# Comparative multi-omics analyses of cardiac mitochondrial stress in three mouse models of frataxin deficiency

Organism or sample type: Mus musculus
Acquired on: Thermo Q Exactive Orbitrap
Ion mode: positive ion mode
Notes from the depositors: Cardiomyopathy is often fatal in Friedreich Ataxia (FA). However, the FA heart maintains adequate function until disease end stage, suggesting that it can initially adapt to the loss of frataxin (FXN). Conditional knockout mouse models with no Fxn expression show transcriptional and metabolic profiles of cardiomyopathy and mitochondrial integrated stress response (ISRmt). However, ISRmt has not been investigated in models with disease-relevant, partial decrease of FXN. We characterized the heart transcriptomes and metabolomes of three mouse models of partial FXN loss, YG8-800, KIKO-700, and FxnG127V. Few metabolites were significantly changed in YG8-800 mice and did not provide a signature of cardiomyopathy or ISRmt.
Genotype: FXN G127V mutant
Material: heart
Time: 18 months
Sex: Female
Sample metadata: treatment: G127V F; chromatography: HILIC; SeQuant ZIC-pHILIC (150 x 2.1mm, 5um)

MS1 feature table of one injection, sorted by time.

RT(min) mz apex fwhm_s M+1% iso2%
4.32 132.077 1.9e5 7 - -
4.32 188.092 9.5e4 26 - -
4.32 126.022 9.3e4 5 - -
4.32 206.102 5.4e4 26 - -
4.32 162.113 3.0e4 17 - -
4.34 151.062 4.1e4 29 - -
4.36 177.089 3.4e4 37 - -
4.36 158.075 2.9e4 21 - -
4.38 174.149 1.9e5 29 10 -
4.38 242.113 4.5e4 24 - -
4.38 245.096 3.9e4 24 - -
4.38 184.003 3.3e4 168 - -
4.38 188.143 3.2e4 33 - -
4.43 303.200 2.8e4 44 - -
4.45 176.086 5.3e4 33 - -
4.45 114.063 3.3e4 9 - -
4.45 250.009 3.2e4 20 - -
4.49 176.098 5.2e4 36 - -
4.49 209.052 4.2e4 83 - -
4.51 164.144 1.7e5 26 13 -
4.51 302.196 1.7e5 44 - -
4.51 208.118 1.2e5 21 - -
4.51 358.207 1.0e5 33 - -
4.51 254.118 8.4e4 28 18 -
4.51 208.170 6.2e4 29 - -
4.51 300.181 5.6e4 34 - -
4.51 219.145 4.8e4 17 - -
4.51 208.133 3.8e4 32 - -
4.54 161.092 1.1e5 18 - -
4.54 168.066 1.1e5 21 - -
4.54 252.109 8.0e4 24 - -
4.54 183.074 7.5e4 18 - -
4.60 192.069 4.1e4 21 - -
4.63 142.086 1.5e5 20 - -
4.63 200.140 5.3e4 18 - -
4.63 117.114 3.5e4 71 - -
4.63 225.013 2.8e4 13 - -
4.65 153.090 3.8e4 117 - -
4.69 212.059 6.0e4 18 - -
4.69 80.948 5.9e4 160 - -
4.78 114.063 3.5e4 27 - -
4.78 135.078 3.2e4 14 - -
4.78 114.071 3.1e4 17 - -
4.80 328.212 5.4e4 29 - -
4.80 118.123 4.6e4 26 - -
4.82 305.151 3.6e4 14 - -
4.82 236.113 3.1e4 21 - -
4.84 206.118 2.2e5 20 - -
4.84 341.174 1.0e5 14 14 -
4.84 164.092 8.3e4 21 - -
4.84 210.113 3.5e4 53 - -
4.87 186.128 9.6e4 34 - -
4.89 208.090 7.3e4 10 - -
4.89 178.108 3.0e4 29 - -
4.91 346.223 6.8e4 26 - -
4.93 280.175 2.9e5 16 13 -
4.95 217.107 3.6e5 16 12 -
4.95 266.139 2.4e5 21 18 -
4.95 245.158 1.1e5 21 - -
4.95 199.144 5.7e4 27 - -
4.95 319.136 4.8e4 21 - -
4.95 174.185 4.4e4 26 - -
4.95 293.171 4.0e4 17 - -
4.95 288.041 3.8e4 25 - -
4.95 273.075 3.3e4 26 - -
4.95 158.190 3.0e4 175 - -
4.98 252.144 3.4e5 17 10 -
4.98 235.118 3.1e5 16 11 -
4.98 173.081 1.8e5 21 - -
4.98 238.180 1.2e5 40 - -
4.98 155.070 4.3e4 17 - -
4.98 253.067 4.0e4 18 - -
4.98 208.082 3.3e4 12 - -
5.00 347.095 5.9e4 18 - -
5.00 337.041 4.1e4 27 - -
5.00 495.134 2.8e4 10 - -
5.02 174.128 4.0e5 30 14 -
5.02 415.193 3.7e5 12 21 10
5.02 266.153 1.9e5 14 - -
5.02 253.158 1.9e5 17 18 -
5.02 314.181 1.6e5 19 13 -
5.02 150.128 1.5e5 23 11 -
5.02 293.091 1.1e5 22 - -
5.02 298.155 1.0e5 19 - -
5.02 194.154 7.8e4 23 - -
5.02 342.212 7.0e4 18 - -
5.02 331.117 5.7e4 17 - -
5.02 328.100 5.1e4 19 - -
5.02 364.077 4.8e4 17 - -
5.02 459.157 4.6e4 16 - -
5.02 288.180 4.3e4 26 - -
5.02 297.154 4.2e4 22 - -
5.02 262.084 3.8e4 18 - -
5.02 310.022 3.0e4 26 - -
5.04 252.064 3.2e5 25 - -
5.04 271.109 2.8e5 18 13 -
5.04 437.175 2.2e5 13 18 -
5.04 246.056 1.2e5 19 - -
5.04 209.100 1.1e5 17 - -
5.04 245.113 9.1e4 17 - -
